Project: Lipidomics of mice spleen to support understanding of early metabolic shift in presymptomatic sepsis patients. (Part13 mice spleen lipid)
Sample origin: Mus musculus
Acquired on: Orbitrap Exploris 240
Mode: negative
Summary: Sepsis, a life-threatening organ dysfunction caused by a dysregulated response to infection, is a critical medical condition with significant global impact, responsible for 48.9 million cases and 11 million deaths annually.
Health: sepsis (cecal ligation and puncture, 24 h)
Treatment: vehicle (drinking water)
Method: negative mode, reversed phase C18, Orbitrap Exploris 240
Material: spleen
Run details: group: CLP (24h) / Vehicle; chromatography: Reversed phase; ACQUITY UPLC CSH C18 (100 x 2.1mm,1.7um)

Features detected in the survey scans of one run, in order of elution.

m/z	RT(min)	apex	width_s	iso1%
999.132	5.12	1.7e5	6	-
919.081	5.12	1.6e5	5	74
821.533	5.13	8.5e5	5	57
817.157	5.13	2.5e5	6	-
299.002	5.13	2.4e5	20	-
1000.131	5.13	1.9e5	5	99
788.074	5.14	3.0e5	5	57
689.156	5.14	1.5e5	5	67
563.130	5.15	1.2e6	5	49
728.108	5.15	7.0e5	7	58
769.146	5.15	3.2e5	5	65
679.046	5.15	3.0e5	6	42
774.066	5.15	2.8e5	5	59
662.084	5.15	2.5e5	5	-
712.059	5.15	2.3e5	5	54
653.181	5.15	2.1e5	4	52
257.819	5.15	1.7e5	21	-
667.135	5.16	1.1e6	7	55
708.021	5.16	8.9e5	7	40
738.135	5.16	4.8e5	5	53
745.111	5.16	3.5e5	6	67
461.116	5.16	3.1e5	7	49
693.997	5.16	3.0e5	7	60
754.008	5.16	2.6e5	7	61
623.168	5.16	2.4e5	5	53
720.079	5.16	1.9e5	6	46
758.003	5.16	1.5e5	5	41
671.099	5.17	8.9e5	5	60
764.037	5.17	5.9e5	7	57
916.006	5.17	4.1e5	5	58
695.995	5.17	3.6e5	7	39
579.161	5.17	3.1e5	5	47
793.136	5.17	2.6e5	5	35
709.182	5.17	2.6e5	7	63
859.132	5.17	2.5e5	5	59
677.046	5.17	2.2e5	7	66
702.030	5.17	1.5e5	7	-
676.047	5.17	1.5e5	7	-
409.311	5.19	1.0e6	5	29
881.518	5.19	5.3e5	5	57
